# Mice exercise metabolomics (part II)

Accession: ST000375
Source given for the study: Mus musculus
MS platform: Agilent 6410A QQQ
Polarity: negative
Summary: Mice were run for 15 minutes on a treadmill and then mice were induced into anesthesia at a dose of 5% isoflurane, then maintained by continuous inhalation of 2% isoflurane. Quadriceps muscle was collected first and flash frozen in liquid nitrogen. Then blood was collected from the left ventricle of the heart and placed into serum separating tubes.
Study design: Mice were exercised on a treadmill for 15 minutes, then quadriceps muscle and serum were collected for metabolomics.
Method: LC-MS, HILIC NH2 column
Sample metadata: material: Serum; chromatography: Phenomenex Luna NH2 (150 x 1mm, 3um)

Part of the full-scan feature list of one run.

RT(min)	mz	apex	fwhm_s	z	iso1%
19.73	59.019	1.1e3	13	-	-
19.73	257.931	8.0e2	13	-	-
19.75	325.022	1.9e3	39	-	-
19.75	1040.040	1.7e3	3	-	-
19.75	806.990	9.7e2	44	-	-
19.75	141.019	8.5e2	7	-	-
19.77	339.035	1.0e3	13	-	-
19.77	488.281	8.2e2	5	-	-
19.78	255.825	1.4e3	7	-	-
19.78	289.911	9.3e2	4	-	-
19.80	255.236	3.6e3	19	1	22
19.80	197.811	2.4e3	39	-	-
19.80	558.066	2.2e3	91	-	-
19.80	330.922	1.2e3	8	-	-
19.82	248.976	2.2e3	16	-	-
19.82	294.998	1.5e3	7	-	-
19.82	196.905	1.2e3	17	-	-
19.85	335.904	8.7e2	39	-	-
19.87	249.038	2.4e3	30	1	21
19.87	199.807	1.3e3	11	-	-
19.87	274.054	9.8e2	28	-	-
19.87	396.863	9.5e2	9	-	-
19.87	171.141	9.4e2	41	-	-
19.88	287.913	2.1e3	30	-	-
19.88	294.995	1.4e3	39	-	-
19.88	59.016	1.2e3	30	-	-
19.88	134.897	1.1e3	23	-	-
19.88	211.933	9.3e2	21	-	-
19.88	380.015	8.8e2	9	-	-
19.90	327.019	9.1e2	56	-	-
19.90	116.967	8.2e2	5	-	-
19.92	214.917	1.6e3	29	-	-
19.92	173.961	1.6e3	40	-	-
19.95	136.939	2.3e3	43	-	-
19.95	433.297	1.2e3	70	-	-
19.95	250.983	9.1e2	15	-	-
19.97	209.937	1.8e3	39	-	-
19.97	396.869	1.0e3	19	-	-
19.98	345.012	1.9e3	9	-	-
19.98	257.822	1.5e3	30	-	-
19.98	197.041	9.2e2	32	-	-
20.00	489.281	1.2e3	18	-	-
20.00	116.965	8.8e2	36	-	-
20.02	248.973	1.9e3	17	-	-
20.02	396.865	1.2e3	7	-	-
20.03	157.126	1.5e3	70	-	-
20.07	297.825	1.1e3	39	-	-
20.07	285.102	8.6e2	50	-	-
20.07	156.948	8.3e2	34	-	-
20.08	162.841	1.6e3	107	-	-
20.08	176.048	1.3e3	39	-	-
20.10	233.927	3.3e3	41	-	-
20.12	196.907	1.4e3	34	-	-
20.13	174.956	2.2e3	37	-	-
20.13	255.825	1.3e3	20	-	-
20.13	462.070	8.8e2	8	-	-
20.13	174.064	8.3e2	11	-	-
20.17	306.081	2.1e3	8	-	-
20.17	487.290	1.5e3	9	-	-
20.18	258.921	3.4e3	10	-	-
20.20	396.871	1.1e3	9	-	-
20.20	289.912	1.1e3	39	-	-
20.22	339.036	8.5e2	11	-	-
20.22	198.958	8.4e2	40	-	-
20.23	310.904	2.2e3	38	-	-
20.23	134.897	8.3e2	25	-	-
20.23	290.914	8.1e2	10	-	-
20.23	997.005	8.0e2	7	-	-
20.25	195.814	1.8e3	41	-	-
20.25	283.267	1.7e3	61	-	-
20.25	199.806	1.2e3	20	-	-
20.25	143.112	8.0e2	18	-	-
20.30	132.939	1.3e3	59	-	-
20.30	261.059	1.1e3	36	-	-
20.30	59.017	8.8e2	14	-	-
20.30	337.900	8.8e2	38	-	-
20.32	292.894	2.6e3	33	-	-
20.33	255.827	1.3e3	11	-	-
20.35	749.252	1.2e3	11	-	-
20.35	194.911	1.1e3	6	-	-
20.40	214.919	1.9e3	19	-	-
20.42	292.898	2.3e3	6	-	-
20.47	249.039	1.8e3	20	-	-
20.48	197.811	2.3e3	75	-	-
20.48	59.016	1.0e3	20	-	-
20.48	198.956	8.9e2	15	-	-
20.50	366.888	1.4e3	46	1	22
20.50	261.060	1.2e3	4	-	-
20.50	311.910	1.0e3	47	-	-
20.50	260.919	8.4e2	25	-	-
20.52	255.235	3.2e3	53	-	-
20.52	160.844	1.7e3	40	-	-
20.52	249.035	1.6e3	14	-	-
20.52	212.930	9.1e2	8	-	-
20.53	247.043	3.6e3	25	-	-
20.53	143.109	8.0e2	14	-	-
20.55	214.917	1.7e3	36	-	-
20.57	195.814	1.8e3	116	-	-
20.58	330.921	1.5e3	14	-	-
20.58	194.909	1.5e3	19	-	-
